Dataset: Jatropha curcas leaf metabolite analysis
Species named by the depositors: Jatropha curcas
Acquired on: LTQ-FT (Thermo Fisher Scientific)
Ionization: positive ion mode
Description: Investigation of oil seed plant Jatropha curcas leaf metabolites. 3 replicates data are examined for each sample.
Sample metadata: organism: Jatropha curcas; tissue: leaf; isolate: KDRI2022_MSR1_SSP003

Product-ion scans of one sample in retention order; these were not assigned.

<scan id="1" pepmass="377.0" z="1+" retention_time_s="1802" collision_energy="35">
<peak_mz>308.0 309.0</peak_mz>
<intensity>0.306 1.000</intensity>
</scan>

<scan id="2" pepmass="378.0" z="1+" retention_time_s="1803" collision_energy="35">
<peak_mz>310.0</peak_mz>
<intensity>1.000</intensity>
</scan>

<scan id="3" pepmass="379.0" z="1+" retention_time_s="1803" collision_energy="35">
<peak_mz>310.0 311.0</peak_mz>
<intensity>0.312 1.000</intensity>
</scan>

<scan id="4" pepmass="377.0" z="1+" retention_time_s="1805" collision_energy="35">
<peak_mz>308.0 309.0</peak_mz>
<intensity>0.287 1.000</intensity>
</scan>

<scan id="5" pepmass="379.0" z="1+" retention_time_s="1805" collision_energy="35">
<peak_mz>310.0 311.0</peak_mz>
<intensity>0.302 1.000</intensity>
</scan>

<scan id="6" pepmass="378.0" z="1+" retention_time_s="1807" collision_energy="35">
<peak_mz>310.0</peak_mz>
<intensity>1.000</intensity>
</scan>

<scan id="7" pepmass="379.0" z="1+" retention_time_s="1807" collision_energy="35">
<peak_mz>310.0 311.0</peak_mz>
<intensity>0.308 1.000</intensity>
</scan>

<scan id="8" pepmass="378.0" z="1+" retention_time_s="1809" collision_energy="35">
<peak_mz>310.0</peak_mz>
<intensity>1.000</intensity>
</scan>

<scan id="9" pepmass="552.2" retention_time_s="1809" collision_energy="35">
<peak_mz>177.1 189.1 193.2 205.1 211.2 215.2 233.1 266.2 284.1 287.2 288.2 312.2 320.1 334.2 341.2 362.1 369.2 371.3 387.2 405.2 423.1 534.2</peak_mz>
<intensity>0.087 0.377 0.042 0.042 0.061 0.213 0.063 0.043 0.045 0.058 0.052 0.053 0.065 0.040 0.047 0.158 0.033 0.076 0.084 1.000 0.348 0.200</intensity>
</scan>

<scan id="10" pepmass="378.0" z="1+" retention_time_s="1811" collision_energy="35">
<peak_mz>310.0</peak_mz>
<intensity>1.000</intensity>
</scan>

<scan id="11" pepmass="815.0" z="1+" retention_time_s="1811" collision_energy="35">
<peak_mz>242.1 243.9 259.9 342.0 344.0 345.1 346.0 438.0 439.2 439.9 441.0 454.7 455.7 457.5 532.0 533.1 534.1 550.0 617.0 618.0 619.1 720.9</peak_mz>
<intensity>0.089 0.030 0.025 0.034 0.182 0.027 0.135 0.803 0.213 1.000 0.024 0.021 0.099 0.174 0.097 0.030 0.155 0.014 0.046 0.014 0.077 0.034</intensity>
</scan>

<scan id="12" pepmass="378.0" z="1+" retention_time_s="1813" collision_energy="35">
<peak_mz>310.0</peak_mz>
<intensity>1.000</intensity>
</scan>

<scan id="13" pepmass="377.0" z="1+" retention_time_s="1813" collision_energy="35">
<peak_mz>308.1 309.0</peak_mz>
<intensity>0.373 1.000</intensity>
</scan>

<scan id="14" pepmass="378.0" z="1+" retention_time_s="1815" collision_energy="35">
<peak_mz>310.0</peak_mz>
<intensity>1.000</intensity>
</scan>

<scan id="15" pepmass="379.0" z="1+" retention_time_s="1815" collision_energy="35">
<peak_mz>310.0 311.0</peak_mz>
<intensity>0.327 1.000</intensity>
</scan>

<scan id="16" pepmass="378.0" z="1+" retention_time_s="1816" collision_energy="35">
<peak_mz>310.0</peak_mz>
<intensity>1.000</intensity>
</scan>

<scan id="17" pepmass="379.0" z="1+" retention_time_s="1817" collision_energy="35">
<peak_mz>310.0 311.0</peak_mz>
<intensity>0.307 1.000</intensity>
</scan>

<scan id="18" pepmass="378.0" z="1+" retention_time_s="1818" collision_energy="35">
<peak_mz>310.0</peak_mz>
<intensity>1.000</intensity>
</scan>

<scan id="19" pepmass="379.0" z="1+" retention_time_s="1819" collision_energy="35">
<peak_mz>310.0 311.0</peak_mz>
<intensity>0.332 1.000</intensity>
</scan>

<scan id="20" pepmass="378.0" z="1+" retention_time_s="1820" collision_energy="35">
<peak_mz>310.0</peak_mz>
<intensity>1.000</intensity>
</scan>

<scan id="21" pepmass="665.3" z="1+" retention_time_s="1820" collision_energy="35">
<peak_mz>257.1 317.1 319.1 347.1 363.1 375.2 401.2 403.3 421.1 431.1 493.2 503.2 521.3 535.2 549.2 563.3 577.4 603.3 605.2 619.4 647.3 648.3</peak_mz>
<intensity>0.203 0.697 0.673 0.584 0.782 0.274 0.324 0.170 0.301 0.162 0.608 0.174 0.215 0.155 0.253 0.824 0.237 0.344 0.698 0.242 1.000 0.352</intensity>
</scan>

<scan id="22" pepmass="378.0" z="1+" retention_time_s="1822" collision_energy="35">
<peak_mz>309.9</peak_mz>
<intensity>1.000</intensity>
</scan>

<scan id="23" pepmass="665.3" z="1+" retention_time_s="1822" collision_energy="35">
<peak_mz>257.0 317.1 319.2 347.1 363.1 375.1 401.2 403.2 421.2 431.3 493.2 503.2 521.3 535.1 549.2 563.3 577.3 603.3 605.3 619.2 647.3 648.3</peak_mz>
<intensity>0.177 0.704 0.727 0.665 0.799 0.292 0.313 0.182 0.331 0.199 0.552 0.172 0.226 0.162 0.313 0.840 0.279 0.327 0.693 0.249 1.000 0.332</intensity>
</scan>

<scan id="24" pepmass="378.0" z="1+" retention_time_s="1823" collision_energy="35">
<peak_mz>310.0</peak_mz>
<intensity>1.000</intensity>
</scan>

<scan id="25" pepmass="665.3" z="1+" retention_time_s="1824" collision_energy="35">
<peak_mz>257.1 317.1 319.1 347.1 363.1 375.1 401.2 403.2 421.2 431.3 493.2 503.2 521.2 535.3 549.2 563.2 577.2 603.3 605.3 619.4 647.3 648.3</peak_mz>
<intensity>0.237 0.727 0.782 0.637 0.903 0.333 0.316 0.206 0.301 0.193 0.590 0.211 0.217 0.183 0.365 0.940 0.249 0.383 0.741 0.278 1.000 0.380</intensity>
</scan>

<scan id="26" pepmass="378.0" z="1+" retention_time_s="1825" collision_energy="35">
<peak_mz>310.0</peak_mz>
<intensity>1.000</intensity>
</scan>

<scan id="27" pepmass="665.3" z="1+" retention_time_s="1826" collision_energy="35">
<peak_mz>257.1 317.1 319.2 347.2 363.1 375.2 401.2 403.2 421.3 431.3 493.2 503.3 521.2 549.2 563.3 577.2 589.2 603.2 605.3 619.3 647.3 648.4</peak_mz>
<intensity>0.202 0.779 0.755 0.664 0.957 0.357 0.342 0.182 0.336 0.196 0.551 0.220 0.284 0.317 1.000 0.253 0.167 0.332 0.770 0.295 0.936 0.352</intensity>
</scan>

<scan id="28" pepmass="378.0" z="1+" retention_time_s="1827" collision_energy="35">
<peak_mz>310.0</peak_mz>
<intensity>1.000</intensity>
</scan>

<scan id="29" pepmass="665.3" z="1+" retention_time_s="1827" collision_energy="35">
<peak_mz>257.1 317.1 319.1 347.2 363.1 375.1 401.2 403.2 421.2 431.2 493.2 503.3 521.2 535.2 549.3 563.3 577.4 603.3 605.3 619.2 647.3 648.3</peak_mz>
<intensity>0.208 0.775 0.732 0.679 0.813 0.335 0.342 0.176 0.346 0.208 0.646 0.285 0.239 0.195 0.328 0.927 0.244 0.348 0.718 0.316 1.000 0.382</intensity>
</scan>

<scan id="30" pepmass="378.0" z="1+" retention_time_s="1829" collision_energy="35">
<peak_mz>309.9</peak_mz>
<intensity>1.000</intensity>
</scan>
